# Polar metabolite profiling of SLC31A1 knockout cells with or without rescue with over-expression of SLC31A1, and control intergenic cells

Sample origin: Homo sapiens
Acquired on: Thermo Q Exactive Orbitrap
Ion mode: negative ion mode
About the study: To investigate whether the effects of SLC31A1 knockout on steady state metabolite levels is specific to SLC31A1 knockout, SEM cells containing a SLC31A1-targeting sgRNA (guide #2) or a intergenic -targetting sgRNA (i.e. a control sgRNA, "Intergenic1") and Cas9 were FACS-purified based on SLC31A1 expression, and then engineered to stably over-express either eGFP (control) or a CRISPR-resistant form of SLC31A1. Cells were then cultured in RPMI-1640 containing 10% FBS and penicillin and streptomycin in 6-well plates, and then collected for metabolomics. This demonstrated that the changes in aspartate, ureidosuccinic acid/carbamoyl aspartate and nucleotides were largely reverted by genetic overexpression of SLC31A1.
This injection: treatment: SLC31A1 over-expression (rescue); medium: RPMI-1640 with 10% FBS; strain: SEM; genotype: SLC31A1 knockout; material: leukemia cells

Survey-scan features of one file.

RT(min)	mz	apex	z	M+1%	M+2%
18.17	162.968	4.6e5	-	-	-
18.17	684.738	3.4e5	-	-	-
18.17	500.825	3.0e5	-	-	-
18.17	469.824	2.7e5	-	-	-
18.17	636.758	2.6e5	1	14	-
18.19	644.745	1.3e6	1	9	20
18.19	371.847	3.9e5	1	30	-
18.20	538.781	2.3e6	1	6	17
18.20	578.773	1.5e6	1	5	14
18.20	363.860	9.5e5	-	-	-
18.20	424.829	6.5e5	1	37	-
18.20	766.683	3.3e5	-	-	-
18.20	872.649	3.1e5	-	-	-
18.22	594.747	8.0e5	1	12	30
18.22	516.799	2.5e5	-	-	-
18.22	660.719	8.6e5	1	10	-
18.22	288.896	5.8e5	-	-	-
18.22	440.803	2.9e5	-	-	-
18.22	888.622	2.7e5	-	-	-
18.22	700.711	2.7e5	-	-	-
18.24	554.755	1.7e6	1	6	19
18.24	676.693	5.4e5	1	24	24
18.24	532.773	2.9e5	-	-	-
18.25	488.783	2.6e6	1	4	20
18.25	180.932	1.2e6	-	-	-
18.25	222.924	9.5e5	-	-	-
18.25	300.872	9.2e5	-	-	-
18.25	610.721	6.6e5	1	10	31
18.25	692.667	4.0e5	1	15	32
18.25	344.862	3.4e5	-	-	-
18.27	570.729	1.2e6	1	8	28
18.27	304.870	6.4e5	-	-	-
18.27	548.747	2.9e5	-	-	-
18.28	200.942	2.8e6	-	-	-
18.28	156.952	2.3e6	-	-	-
18.28	504.757	1.9e6	1	6	28
18.28	626.695	3.9e5	-	-	-
18.30	464.764	2.9e6	1	6	26
18.30	400.790	9.6e5	1	6	14
18.30	586.703	9.6e5	1	5	35
18.30	161.957	8.9e5	-	-	-
18.30	184.929	5.5e5	-	-	-
18.30	708.641	2.7e5	-	-	-
18.32	398.792	3.5e6	-	-	-
18.32	480.738	1.7e6	1	6	37
18.32	520.731	9.7e5	1	5	38
18.32	536.705	4.6e5	1	9	-
18.32	316.846	3.1e5	-	-	-
18.33	194.908	3.3e6	-	-	-
18.33	72.970	3.0e6	-	-	-
18.33	119.002	8.3e5	-	-	-
18.33	602.677	6.0e5	1	8	41
18.33	162.948	5.4e5	-	-	-
18.33	196.906	4.6e5	-	-	-
18.33	564.721	3.6e5	-	-	-
18.35	432.921	4.8e5	-	-	-
18.35	226.018	3.4e5	-	-	-
18.36	154.915	3.1e6	-	-	-
18.36	320.844	1.1e6	1	4	23
18.36	216.916	9.8e5	-	-	-
18.36	177.931	5.1e5	-	-	-
18.36	458.757	3.2e5	-	-	-
18.36	580.695	2.9e5	-	-	-
18.36	442.782	2.9e5	-	-	-
18.36	420.800	2.8e5	-	-	-
18.38	336.818	1.2e6	1	5	31
18.38	496.712	8.2e5	-	-	-
18.38	498.710	4.0e5	-	-	-
18.38	618.650	3.1e5	-	-	-
18.39	292.828	3.3e6	1	4	28
18.39	414.766	1.7e6	1	4	29
18.39	374.774	1.3e6	1	4	-
18.39	141.974	9.8e5	-	-	-
18.39	156.913	4.7e5	-	-	-
18.39	172.926	3.0e5	-	-	-
18.39	254.871	2.9e5	-	-	-
18.39	140.971	2.5e5	-	-	-
18.44	376.772	4.9e5	-	-	-
18.44	430.740	4.0e5	-	-	-
18.44	210.882	3.6e5	-	-	-
18.49	117.955	7.7e5	-	-	-
18.49	105.019	3.9e5	-	-	-
18.63	94.993	5.8e5	-	-	-
18.66	95.980	8.3e5	-	-	-
18.66	162.940	3.6e5	-	-	-
18.69	116.929	1.3e6	-	-	-
18.71	228.932	7.5e5	-	-	-
18.71	94.993	6.0e5	-	-	-
18.71	366.844	4.7e5	-	-	-
18.80	146.966	1.5e6	-	-	-
18.80	105.019	4.7e5	-	-	-
18.85	138.020	8.3e5	-	-	-
18.85	80.965	6.4e5	-	-	-
18.85	310.878	5.5e5	-	-	-
18.85	257.982	4.1e5	1	10	-
18.85	432.816	3.1e5	1	7	-
18.87	416.947	3.0e5	1	16	9
18.88	96.977	6.8e5	-	-	-
18.90	350.870	4.7e5	-	-	-
18.90	416.842	4.0e5	-	-	-
